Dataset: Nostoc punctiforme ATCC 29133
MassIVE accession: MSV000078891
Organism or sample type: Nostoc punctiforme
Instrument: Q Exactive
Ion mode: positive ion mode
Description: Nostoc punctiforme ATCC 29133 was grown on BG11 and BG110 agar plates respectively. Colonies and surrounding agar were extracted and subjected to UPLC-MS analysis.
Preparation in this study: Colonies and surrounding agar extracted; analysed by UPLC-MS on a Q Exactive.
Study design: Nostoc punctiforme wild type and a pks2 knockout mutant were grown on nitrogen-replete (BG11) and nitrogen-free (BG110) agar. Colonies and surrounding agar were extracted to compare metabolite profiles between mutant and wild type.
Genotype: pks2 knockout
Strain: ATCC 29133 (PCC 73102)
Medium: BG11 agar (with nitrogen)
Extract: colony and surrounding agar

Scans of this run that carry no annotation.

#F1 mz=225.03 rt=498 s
<101.9501, 400>;<113.9638, 94>;<119.9604, 315>;<124.0871, 41>;<125.0711, 65>;
<131.9742, 120>;<137.9708, 803>;<141.9584, 99>;<142.9759, 101>;<149.0232, 75>;
<155.9820, 516>;<156.9841, 45>;<159.9688, 223>;<160.9866, 999>;<161.9450, 50>;
<161.9694, 77>;<177.9561, 86>;<178.9972, 599>;<179.9554, 68>;<184.0027, 49>;
<200.9717, 104>;<207.1853, 254>

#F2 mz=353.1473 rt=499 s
<56.9656, 26>;<91.0576, 30>;<107.9669, 99>;<124.0873, 69>;<133.0172, 58>;
<148.0865, 27>;<151.0277, 86>;<157.0833, 31>;<189.0430, 97>;<191.0587, 624>;
<192.0630, 45>;<207.0539, 56>;<209.0692, 392>;<210.0724, 36>;<219.0535, 999>;
<220.0566, 95>;<230.1396, 169>;<237.0639, 292>;<238.0670, 29>;<249.1000, 27>;
<260.0794, 39>;<307.1417, 61>

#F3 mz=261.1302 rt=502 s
<56.9655, 57>;<86.0604, 14>;<107.9670, 12>;<120.0808, 41>;<131.0014, 18>;
<133.0171, 75>;<149.0117, 29>;<151.0275, 97>;<172.9521, 65>;<173.0477, 11>;
<189.0429, 112>;<190.9637, 41>;<191.0586, 377>;<192.0622, 26>;<207.0534, 49>;
<209.0692, 188>;<210.0728, 16>;<219.0534, 207>;<220.0542, 17>;<232.0861, 14>;
<237.0640, 54>;<261.1301, 999>

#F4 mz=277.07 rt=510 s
<107.9670, 433>;<115.0367, 61>;<133.0170, 95>;<142.9478, 56>;<149.0230, 999>;
<151.0274, 119>;<157.0830, 95>;<189.0430, 148>;<191.0587, 818>;<192.0616, 59>;
<207.0312, 118>;<207.0535, 75>;<209.0692, 419>;<213.9222, 595>;<219.0532, 114>;
<231.9324, 179>;<235.1687, 103>;<236.0435, 952>;<236.9379, 67>;<237.0451, 62>;
<254.0540, 623>;<277.0703, 65>

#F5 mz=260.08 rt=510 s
<56.9655, 37>;<107.9670, 32>;<120.0809, 54>;<133.0172, 72>;<149.0118, 30>;
<151.0276, 91>;<172.9522, 122>;<173.0484, 26>;<189.0430, 129>;<190.9635, 81>;
<191.0587, 736>;<192.0622, 61>;<195.9698, 44>;<207.0537, 73>;<209.0694, 442>;
<210.0729, 27>;<217.9591, 27>;<219.0535, 999>;<220.0563, 84>;<232.0847, 24>;
<237.0640, 291>;<258.1699, 33>

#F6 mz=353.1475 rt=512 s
<56.9657, 28>;<91.0580, 43>;<107.9670, 161>;<124.0869, 39>;<133.0171, 61>;
<148.0862, 28>;<151.0276, 89>;<157.0831, 39>;<173.0479, 31>;<189.0432, 86>;
<191.0587, 683>;<192.0621, 41>;<207.0535, 58>;<209.0692, 386>;<210.0724, 31>;
<219.0534, 999>;<220.0567, 81>;<230.1397, 125>;<237.0641, 369>;<260.0799, 32>;
<307.1425, 66>;<308.8989, 31>

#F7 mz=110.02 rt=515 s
<55.0549, 11>;<56.9655, 169>;<67.0548, 21>;<69.0707, 12>;<70.0133, 30>;
<77.9993, 43>;<79.0184, 247>;<86.0068, 48>;<87.0045, 999>;<88.0047, 89>;
<88.0236, 227>;<95.0121, 10>;<96.0097, 216>;<97.0097, 117>;<97.0287, 23>

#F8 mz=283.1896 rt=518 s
<55.0549, 148>;<57.0706, 228>;<69.0705, 320>;<71.0497, 529>;<71.0862, 218>;
<81.0704, 222>;<83.0860, 307>;<89.0601, 999>;<95.0859, 289>;<97.1015, 289>;
<109.1014, 145>;<133.0858, 310>;<135.1165, 157>;<153.1270, 174>;<157.0494, 138>;
<157.0833, 163>;<163.0752, 318>;<177.0910, 136>;<181.0855, 195>;<195.1378, 218>;
<247.1690, 184>;<265.1788, 290>

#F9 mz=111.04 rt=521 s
<55.0550, 22>;<56.9655, 190>;<69.0452, 11>;<72.9377, 27>;<77.9991, 37>;
<79.0182, 254>;<86.0069, 38>;<87.0044, 999>;<88.0045, 130>;<88.0235, 290>;
<89.0021, 42>;<96.0095, 207>;<97.0098, 130>;<97.0287, 30>;<98.0075, 76>;
<109.0759, 28>;<111.0439, 33>

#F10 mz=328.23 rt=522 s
<89.0601, 129>;<98.9845, 999>;<116.9948, 40>;<124.0869, 28>;<133.0858, 97>;
<157.0831, 13>;<165.1132, 41>;<174.9919, 102>;<176.9889, 23>;<177.1116, 28>;
<207.1235, 18>;<237.9078, 13>;<283.1746, 32>

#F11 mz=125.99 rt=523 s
<56.9654, 30>;<60.9583, 19>;<67.0549, 11>;<75.0101, 10>;<79.0547, 11>;
<81.0148, 50>;<81.0701, 41>;<83.0607, 45>;<84.0154, 97>;<84.0448, 39>;
<84.9601, 285>;<90.0199, 51>;<93.0206, 128>;<102.9705, 30>;<109.0649, 19>;
<109.1015, 28>;<124.0389, 20>;<124.0869, 999>

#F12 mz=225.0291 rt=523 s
<101.9501, 566>;<113.9638, 118>;<117.9798, 52>;<119.9605, 410>;<124.0870, 50>;
<125.0709, 81>;<131.9742, 115>;<137.9708, 999>;<141.9583, 48>;<142.9761, 63>;
<149.0232, 61>;<155.9819, 679>;<159.9689, 138>;<160.9866, 569>;<161.9693, 46>;
<177.9560, 94>;<178.9973, 331>;<179.9554, 41>;<185.0784, 42>;<200.9719, 36>;
<207.1852, 605>;<208.1886, 100>

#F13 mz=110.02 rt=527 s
<55.0550, 24>;<56.9656, 160>;<67.0548, 19>;<70.0133, 10>;<72.9378, 11>;
<77.9992, 46>;<79.0184, 166>;<86.0068, 40>;<87.0045, 999>;<88.0046, 93>;
<88.0236, 191>;<96.0096, 204>;<97.0100, 99>;<97.0288, 25>;<108.0808, 12>

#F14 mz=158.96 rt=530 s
<55.9352, 90>;<65.9757, 10>;<72.0450, 17>;<72.9374, 13>;<88.9688, 22>;
<107.9508, 15>;<107.9747, 11>;<113.9637, 21>;<114.9716, 18>;<128.9508, 218>;
<131.9741, 14>;<135.9452, 104>;<146.9612, 72>;<153.9553, 25>;<157.0833, 999>

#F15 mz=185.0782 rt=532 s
<55.9351, 101>;<71.0861, 44>;<72.9377, 82>;<83.0860, 75>;<84.9601, 783>;
<88.0218, 86>;<90.9481, 89>;<98.9845, 89>;<101.9501, 999>;<102.9705, 118>;
<105.9348, 91>;<113.9637, 356>;<114.9564, 44>;<117.9797, 124>;<119.9604, 370>;
<125.9861, 72>;<128.9506, 88>;<131.9738, 144>;<137.9710, 173>;<163.9397, 113>;
<181.9501, 44>;<185.0782, 609>

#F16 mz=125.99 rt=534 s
<56.9655, 33>;<67.0549, 20>;<81.0147, 43>;<81.0703, 44>;<83.0608, 49>;
<84.0155, 85>;<84.0449, 49>;<84.9601, 282>;<85.0651, 19>;<90.0199, 44>;
<93.0206, 90>;<96.0685, 20>;<102.9705, 31>;<109.1015, 23>;<124.0393, 25>;
<124.0869, 999>

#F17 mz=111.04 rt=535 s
<55.0550, 16>;<56.9656, 170>;<67.0548, 18>;<69.0453, 16>;<69.0705, 14>;
<70.0131, 21>;<72.9377, 25>;<77.9992, 63>;<79.0183, 231>;<83.0496, 14>;
<86.0069, 20>;<87.0045, 999>;<88.0047, 120>;<88.0236, 193>;<89.0023, 59>;
<96.0097, 147>;<97.0099, 105>;<98.0075, 50>;<109.0761, 23>

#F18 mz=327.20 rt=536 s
<89.0601, 211>;<98.9845, 999>;<116.9949, 37>;<133.0858, 104>;<174.9918, 109>;
<176.9889, 17>;<177.1121, 12>

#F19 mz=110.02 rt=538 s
<56.9655, 151>;<67.0549, 15>;<69.0453, 10>;<70.0131, 15>;<72.9378, 12>;
<77.9992, 41>;<79.0183, 186>;<83.0607, 10>;<86.0067, 50>;<87.0044, 999>;
<88.0046, 120>;<88.0236, 206>;<96.0096, 171>;<97.0098, 130>;<97.0287, 27>;
<108.0813, 10>

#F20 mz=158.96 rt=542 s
<55.9352, 107>;<56.9655, 12>;<72.9376, 13>;<86.0967, 12>;<88.9687, 52>;
<89.9405, 10>;<90.9481, 19>;<97.9912, 12>;<106.9919, 10>;<107.9505, 18>;
<113.9634, 26>;<114.9715, 23>;<117.9347, 15>;<125.0029, 13>;<128.9509, 248>;
<135.9448, 115>;<137.9864, 11>;<146.9612, 68>;<153.9555, 68>;<157.0833, 999>

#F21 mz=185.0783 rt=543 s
<55.9351, 54>;<57.0706, 24>;<71.0862, 36>;<72.9377, 25>;<81.0704, 22>;
<84.9601, 420>;<88.0217, 101>;<97.9690, 29>;<98.9844, 96>;<101.9501, 731>;
<105.9349, 93>;<113.9639, 159>;<117.9796, 85>;<119.9604, 203>;<125.9856, 32>;
<128.9502, 36>;<131.9738, 39>;<141.8266, 22>;<143.0814, 27>;<143.9964, 27>;
<163.9399, 33>;<185.0784, 999>

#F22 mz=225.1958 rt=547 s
<95.0604, 30>;<101.9501, 548>;<113.9638, 87>;<117.9797, 44>;<119.9604, 364>;
<124.0870, 39>;<125.0708, 60>;<131.9742, 80>;<137.9707, 573>;<141.9583, 32>;
<142.9758, 54>;<155.9821, 275>;<159.9688, 82>;<160.9865, 333>;<161.9692, 31>;
<177.9560, 48>;<178.9971, 196>;<179.9548, 29>;<185.0780, 161>;<207.1851, 999>;
<208.1885, 155>;<225.1956, 322>

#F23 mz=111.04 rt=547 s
<55.0552, 10>;<56.9655, 117>;<67.0547, 16>;<69.0705, 10>;<70.0129, 14>;
<72.9378, 14>;<77.9992, 35>;<79.0183, 155>;<86.0069, 12>;<87.0044, 999>;
<88.0047, 102>;<88.0235, 226>;<89.0025, 59>;<96.0096, 200>;<97.0100, 109>;
<98.0075, 50>;<111.0439, 14>

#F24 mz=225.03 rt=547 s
<101.9500, 505>;<113.9637, 57>;<119.9604, 344>;<124.0867, 54>;<125.0708, 78>;
<131.9742, 57>;<137.9707, 501>;<141.9583, 66>;<142.9761, 121>;<149.0231, 46>;
<155.9823, 230>;<156.9837, 37>;<159.9688, 137>;<160.9866, 788>;<161.9694, 63>;
<177.9560, 75>;<178.9972, 451>;<179.9551, 37>;<185.0780, 423>;<200.9717, 66>;
<207.1851, 999>;<208.1885, 163>

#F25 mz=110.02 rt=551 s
<56.9656, 136>;<67.0549, 12>;<72.9376, 22>;<77.9989, 41>;<79.0183, 142>;
<86.0068, 42>;<87.0044, 999>;<88.0046, 118>;<88.0235, 177>;<96.0097, 192>;
<97.0099, 106>

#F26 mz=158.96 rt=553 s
<55.9352, 131>;<72.0449, 27>;<81.0701, 14>;<86.0969, 16>;<88.9689, 57>;
<90.9481, 23>;<105.9349, 11>;<107.9504, 53>;<113.0593, 11>;<113.9632, 22>;
<114.9717, 26>;<125.9604, 24>;<128.0707, 29>;<128.9507, 271>;<132.0654, 14>;
<135.9451, 132>;<137.9842, 12>;<146.9610, 87>;<153.9550, 43>;<157.0832, 999>

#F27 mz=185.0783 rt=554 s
<84.9600, 221>;<85.0782, 25>;<89.9158, 31>;<101.9503, 254>;<113.9641, 36>;
<185.0780, 999>

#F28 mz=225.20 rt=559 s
<69.0454, 21>;<101.9501, 371>;<113.9637, 44>;<119.9605, 224>;<124.0872, 31>;
<125.0709, 37>;<131.9740, 35>;<137.9708, 281>;<141.9585, 34>;<142.9762, 73>;
<149.0228, 21>;<155.9829, 100>;<159.9689, 72>;<160.9867, 467>;<161.9695, 36>;
<177.9563, 40>;<178.9973, 244>;<185.0782, 736>;<186.0814, 28>;<200.9722, 45>;
<207.1853, 999>;<208.1887, 144>

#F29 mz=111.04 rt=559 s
<56.9656, 169>;<69.0707, 13>;<70.0132, 17>;<70.0657, 15>;<72.9379, 14>;
<77.9993, 27>;<79.0184, 223>;<83.0497, 28>;<83.0610, 12>;<86.0070, 26>;
<87.0045, 999>;<88.0046, 121>;<88.0236, 240>;<89.0023, 37>;<96.0097, 210>;
<97.0099, 145>;<97.0286, 31>;<98.0077, 74>;<106.0150, 11>;<109.0762, 29>;
<111.0440, 38>

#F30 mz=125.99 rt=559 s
<56.9655, 23>;<60.9584, 24>;<79.0547, 10>;<81.0148, 56>;<81.0704, 42>;
<83.0608, 39>;<84.0154, 133>;<84.0450, 50>;<84.9602, 196>;<90.0201, 59>;
<93.0207, 112>;<96.0686, 18>;<102.9706, 29>;<107.0606, 27>;<109.1011, 21>;
<124.0396, 27>;<124.0870, 999>

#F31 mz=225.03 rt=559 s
<69.0454, 21>;<101.9501, 323>;<113.9638, 41>;<119.9604, 214>;<124.0870, 35>;
<125.0709, 51>;<131.9742, 42>;<137.9708, 322>;<141.9585, 45>;<142.9761, 62>;
<149.0229, 25>;<155.9825, 133>;<156.9835, 28>;<159.9689, 97>;<160.9866, 468>;
<161.9697, 28>;<177.9562, 37>;<178.9972, 266>;<185.0781, 784>;<200.9718, 41>;
<207.1851, 999>;<208.1885, 131>

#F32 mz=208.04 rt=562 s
<59.0611, 17>;<84.9601, 481>;<87.0445, 39>;<89.0601, 28>;<102.9705, 183>;
<107.0606, 14>;<120.9809, 157>;<124.0870, 22>;<125.9862, 112>;<138.9913, 34>;
<143.9966, 348>;<144.9996, 13>;<148.0865, 25>;<149.0706, 35>;<150.0659, 208>;
<155.9768, 32>;<162.0070, 71>;<165.1133, 16>;<166.0975, 16>;<167.0126, 20>;
<168.0764, 999>;<183.9718, 16>

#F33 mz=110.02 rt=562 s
<55.0550, 17>;<56.9655, 136>;<67.0548, 28>;<69.0452, 15>;<72.9377, 15>;
<77.9993, 46>;<79.0183, 171>;<83.0493, 14>;<86.0069, 42>;<87.0045, 999>;
<88.0046, 119>;<88.0235, 167>;<96.0096, 171>;<97.0099, 134>;<97.0287, 21>

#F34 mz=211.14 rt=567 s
<70.0658, 28>;<84.9603, 10>;<86.0969, 55>;<98.0603, 11>;<150.0659, 135>;
<151.0695, 12>;<168.0765, 999>;<169.0802, 92>;<183.1487, 15>;<211.1437, 149>

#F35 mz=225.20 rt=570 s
<69.0454, 18>;<101.9501, 227>;<113.9638, 27>;<119.9604, 130>;<124.0869, 19>;
<125.0708, 31>;<131.9742, 17>;<137.9707, 117>;<141.9583, 23>;<142.9759, 54>;
<149.0228, 16>;<155.9817, 22>;<159.9688, 42>;<160.9866, 239>;<161.9697, 21>;
<177.9560, 22>;<178.9972, 122>;<185.0781, 999>;<186.0816, 47>;<200.9722, 25>;
<207.1851, 909>;<208.1885, 131>

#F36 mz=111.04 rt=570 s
<55.0551, 19>;<56.9655, 156>;<67.0550, 11>;<69.0453, 18>;<69.0705, 26>;
<70.0132, 10>;<70.0658, 19>;<72.9375, 19>;<77.9993, 57>;<79.0184, 178>;
<83.0496, 11>;<86.0066, 20>;<87.0044, 999>;<88.0046, 149>;<88.0235, 165>;
<89.0024, 52>;<93.0702, 12>;<96.0096, 154>;<97.0098, 190>;<98.0076, 71>;
<109.0764, 35>

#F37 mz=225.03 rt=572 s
<69.0453, 13>;<101.9501, 158>;<113.9638, 18>;<119.9605, 94>;<124.0869, 19>;
<125.0710, 22>;<131.9742, 13>;<137.9709, 99>;<141.9585, 20>;<142.9761, 33>;
<149.0233, 13>;<155.9732, 13>;<155.9816, 24>;<159.9690, 37>;<160.9867, 185>;
<161.9692, 17>;<177.9556, 17>;<178.9973, 91>;<185.0782, 999>;<200.9719, 24>;
<207.1852, 826>;<208.1885, 125>

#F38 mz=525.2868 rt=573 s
<86.0968, 8>;<102.0917, 17>;<107.9670, 175>;<164.9302, 8>;<185.0783, 22>;
<438.9412, 6>;<525.2870, 999>

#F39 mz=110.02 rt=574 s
<55.0550, 14>;<56.9655, 112>;<67.0548, 24>;<69.0453, 21>;<69.0706, 16>;
<70.0132, 13>;<72.9377, 19>;<77.9992, 56>;<79.0184, 171>;<83.0496, 12>;
<86.0067, 44>;<87.0044, 999>;<88.0047, 154>;<88.0235, 145>;<93.0703, 16>;
<96.0097, 125>;<97.0099, 129>;<108.0811, 13>

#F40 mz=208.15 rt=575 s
<59.0497, 14>;<59.0610, 22>;<84.9601, 626>;<87.0444, 45>;<89.0602, 33>;
<102.9705, 150>;<107.0603, 13>;<120.9808, 59>;<124.0870, 24>;<125.9862, 165>;
<143.9965, 289>;<144.9998, 11>;<148.0865, 27>;<149.0707, 34>;<150.0658, 230>;
<155.9767, 30>;<162.0070, 52>;<165.1133, 24>;<166.0973, 21>;<167.9767, 12>;
<168.0764, 999>;<183.9717, 17>

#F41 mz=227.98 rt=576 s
<57.0706, 21>;<86.0605, 15>;<86.0970, 19>;<123.9455, 32>;<127.1115, 13>;
<128.9506, 47>;<142.9479, 17>;<146.9610, 96>;<153.9557, 25>;<159.9688, 14>;
<163.9399, 135>;<164.9299, 51>;<181.9505, 241>;<185.0781, 999>;<186.0814, 144>;
<186.9559, 37>;<187.0832, 22>;<204.9664, 28>;<208.1886, 165>;<209.1919, 15>;
<226.1589, 13>;<226.1989, 114>

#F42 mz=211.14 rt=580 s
<59.0498, 11>;<70.0657, 40>;<84.9601, 13>;<86.0968, 105>;<88.0761, 11>;
<88.9528, 14>;<98.0603, 19>;<150.0658, 142>;<151.0689, 13>;<168.0764, 999>;
<169.0803, 90>;<170.0814, 10>;<170.0960, 13>;<183.1490, 25>;<211.1437, 232>

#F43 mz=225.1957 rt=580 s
<69.0454, 18>;<95.0605, 28>;<101.9501, 162>;<109.0761, 12>;<113.9633, 19>;
<119.9605, 93>;<124.0872, 15>;<125.0708, 20>;<131.9741, 13>;<137.9708, 63>;
<142.9760, 15>;<155.9742, 15>;<159.9687, 12>;<160.9866, 59>;<177.9560, 14>;
<178.9975, 26>;<185.0781, 486>;<186.0812, 21>;<207.1851, 999>;<208.1885, 158>;
<225.1956, 308>

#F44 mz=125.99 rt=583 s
<60.9584, 23>;<81.0148, 46>;<81.0703, 39>;<83.0608, 49>;<84.0153, 59>;
<84.0447, 44>;<84.0560, 20>;<84.9601, 157>;<85.0595, 13>;<90.0200, 45>;
<93.0207, 59>;<96.0684, 16>;<102.9704, 17>;<107.0606, 19>;<108.0443, 16>;
<109.0649, 19>;<109.1013, 17>;<124.0393, 22>;<124.0869, 999>

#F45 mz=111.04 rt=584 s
<55.0550, 36>;<56.9655, 157>;<67.0549, 33>;<69.0704, 48>;<70.0132, 13>;
<70.0657, 13>;<72.9375, 13>;<77.9992, 42>;<79.0182, 171>;<83.0496, 16>;
<83.0860, 11>;<86.0069, 13>;<87.0044, 999>;<88.0046, 148>;<88.0236, 209>;
<89.0023, 44>;<96.0096, 143>;<97.0097, 189>;<98.0077, 84>;<106.0152, 16>;
<109.0762, 31>

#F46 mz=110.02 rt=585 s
<55.0550, 13>;<56.9655, 132>;<67.0548, 29>;<69.0452, 12>;<69.0705, 28>;
<72.9377, 20>;<77.9991, 34>;<79.0182, 154>;<81.0702, 23>;<83.0496, 23>;
<86.0069, 37>;<87.0044, 999>;<88.0045, 163>;<88.0234, 186>;<95.0118, 11>;
<96.0096, 207>;<97.0097, 174>;<106.0151, 11>

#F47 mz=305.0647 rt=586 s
<59.0498, 686>;<84.9601, 716>;<102.9704, 251>;<120.9808, 241>;<142.9478, 281>;
<149.0119, 82>;<161.0118, 455>;<173.0480, 75>;<176.9843, 90>;<179.0219, 105>;
<181.9498, 62>;<185.0780, 176>;<189.0431, 163>;<191.0587, 169>;<201.0427, 103>;
<218.0331, 193>;<219.0534, 999>;<220.0573, 85>;<236.0436, 387>;<237.0648, 237>;
<264.0381, 338>;<282.0489, 212>

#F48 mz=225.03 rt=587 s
<69.0454, 19>;<101.9500, 99>;<113.9637, 11>;<119.9604, 58>;<124.0869, 15>;
<125.0707, 22>;<137.9707, 67>;<141.9582, 13>;<142.9760, 21>;<155.9814, 20>;
<159.9687, 25>;<160.9866, 119>;<161.9696, 13>;<177.9560, 15>;<178.9972, 58>;
<185.0780, 999>;<200.9721, 16>;<207.1851, 566>;<208.1884, 82>

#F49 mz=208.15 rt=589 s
<59.0499, 20>;<59.0611, 21>;<84.9601, 868>;<87.0445, 55>;<89.0600, 43>;
<102.9705, 194>;<107.0605, 19>;<120.9809, 74>;<124.0870, 36>;<125.9861, 219>;
<143.9965, 373>;<144.9997, 13>;<145.0095, 13>;<148.0865, 34>;<149.0707, 52>;
<150.0658, 270>;<155.9766, 35>;<162.0070, 67>;<165.1135, 34>;<166.0969, 35>;
<168.0764, 999>;<183.9717, 18>

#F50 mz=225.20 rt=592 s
<69.0454, 37>;<101.9501, 277>;<113.9638, 23>;<119.9605, 142>;<124.0869, 34>;
<125.0707, 34>;<137.9708, 112>;<141.9585, 34>;<142.9762, 62>;<155.9741, 19>;
<155.9819, 18>;<156.9834, 19>;<159.9687, 39>;<160.9866, 251>;<161.9693, 28>;
<177.9556, 22>;<178.9973, 114>;<185.0781, 999>;<186.0814, 45>;<200.9720, 32>;
<207.1851, 855>;<208.1884, 147>

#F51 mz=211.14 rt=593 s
<70.0657, 47>;<84.9601, 16>;<86.0969, 102>;<88.0761, 18>;<88.9530, 18>;
<98.0602, 20>;<150.0659, 161>;<151.0697, 12>;<168.0764, 999>;<169.0803, 103>;
<170.0961, 14>;<183.1487, 28>;<211.1437, 265>

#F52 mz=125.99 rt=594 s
<81.0148, 28>;<81.0703, 39>;<83.0608, 46>;<84.0154, 49>;<84.0449, 39>;
<84.9601, 149>;<90.0200, 34>;<93.0207, 48>;<96.0687, 14>;<102.9706, 16>;
<107.0603, 26>;<109.0649, 15>;<109.1014, 22>;<124.0395, 18>;<124.0870, 999>

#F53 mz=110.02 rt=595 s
<55.0550, 21>;<56.9655, 112>;<67.0548, 25>;<69.0453, 24>;<69.0706, 12>;
<70.0130, 12>;<72.9376, 20>;<77.9992, 50>;<79.0184, 120>;<86.0070, 36>;
<87.0044, 999>;<88.0046, 117>;<88.0235, 120>;<96.0096, 196>;<97.0098, 188>;
<97.0288, 27>;<108.0806, 24>

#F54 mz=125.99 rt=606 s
<60.9584, 13>;<81.0147, 35>;<81.0704, 35>;<83.0608, 44>;<84.0154, 45>;
<84.0449, 31>;<84.9601, 104>;<90.0200, 35>;<93.0206, 48>;<107.0603, 15>;
<109.0652, 11>;<109.1014, 12>;<124.0393, 17>;<124.0869, 999>

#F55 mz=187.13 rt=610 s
<55.9351, 17>;<83.0860, 26>;<84.9600, 35>;<88.0219, 133>;<95.0860, 14>;
<101.0712, 23>;<105.9348, 18>;<107.0608, 16>;<109.1012, 33>;<123.0803, 15>;
<123.9453, 18>;<128.9505, 24>;<135.9453, 14>;<143.0808, 15>;<146.9612, 22>;
<148.0865, 32>;<163.9401, 34>;<165.9814, 30>;<167.0550, 29>;<181.9503, 45>;
<185.0781, 999>;<187.1260, 110>

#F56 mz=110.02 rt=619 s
<55.0550, 23>;<56.9655, 116>;<67.0549, 49>;<69.0454, 28>;<69.0707, 27>;
<72.9376, 21>;<77.9992, 29>;<79.0183, 135>;<81.0705, 22>;<83.0610, 11>;
<86.0069, 45>;<87.0045, 999>;<88.0046, 195>;<88.0236, 170>;<93.0705, 19>;
<96.0097, 237>;<97.0098, 247>;<106.0150, 28>;<108.0809, 19>

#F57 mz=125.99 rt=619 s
<60.9584, 14>;<81.0149, 24>;<81.0704, 22>;<83.0609, 44>;<84.0155, 32>;
<84.0448, 42>;<84.9601, 100>;<90.0199, 32>;<93.0206, 28>;<107.0606, 15>;
<109.1011, 18>;<124.0394, 13>;<124.0870, 999>

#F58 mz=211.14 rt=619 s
<70.0657, 50>;<84.9600, 19>;<86.0969, 104>;<88.0761, 18>;<88.9530, 14>;
<98.0603, 23>;<150.0660, 154>;<151.0700, 23>;<168.0765, 999>;<169.0803, 91>;
<170.0960, 17>;<183.1487, 25>;<211.1438, 263>

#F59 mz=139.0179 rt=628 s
<56.9655, 601>;<69.0705, 28>;<74.0970, 32>;<81.0704, 56>;<83.0496, 33>;
<93.0703, 46>;<95.0859, 43>;<97.0654, 24>;<97.9917, 52>;<98.0715, 19>;
<98.9845, 999>;<100.0761, 23>;<116.0020, 32>;<116.9658, 131>;<116.9724, 22>;
<116.9948, 39>;<121.0284, 18>;<121.1012, 30>;<137.0463, 30>;<137.0595, 25>;
<137.0707, 17>;<137.1073, 35>

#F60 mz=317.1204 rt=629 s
<57.0706, 7>;<73.0287, 10>;<81.0702, 7>;<89.0602, 10>;<92.0405, 7>;
<107.9670, 535>;<142.9479, 9>;<157.0835, 8>;<190.9627, 8>;<191.0589, 13>;
<219.0531, 34>;<249.8723, 11>;<251.8878, 9>;<265.8879, 9>;<267.8824, 280>;
<271.1130, 12>;<283.8994, 8>;<285.8928, 221>;<290.8985, 10>;<295.8765, 21>;
<308.9083, 8>;<317.1198, 999>

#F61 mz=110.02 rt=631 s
<55.0549, 26>;<56.9655, 101>;<67.0549, 37>;<69.0452, 32>;<69.0704, 36>;
<72.9377, 10>;<77.9992, 25>;<79.0183, 147>;<81.0701, 29>;<83.0495, 24>;
<86.0067, 48>;<87.0044, 999>;<88.0046, 240>;<88.0235, 144>;<93.0704, 10>;
<96.0096, 192>;<97.0098, 243>;<108.0809, 29>

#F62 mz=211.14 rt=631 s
<70.0657, 42>;<84.9600, 15>;<86.0968, 101>;<88.0761, 19>;<88.9529, 11>;
<98.0601, 15>;<150.0659, 162>;<151.0693, 18>;<168.0764, 999>;<169.0801, 94>;
<170.0960, 21>;<171.1124, 10>;<183.1490, 25>;<211.1437, 241>

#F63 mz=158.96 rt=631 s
<55.9351, 92>;<59.0497, 44>;<69.0704, 21>;<71.0497, 17>;<72.0449, 47>;
<88.9688, 21>;<95.0862, 22>;<97.0649, 16>;<114.0545, 15>;<114.9714, 19>;
<115.9640, 21>;<117.9599, 24>;<125.0025, 15>;<125.9612, 16>;<128.0708, 26>;
<128.9503, 161>;<132.0653, 25>;<135.9449, 73>;<146.9611, 72>;<150.1027, 13>;
<153.9565, 46>;<157.0832, 999>
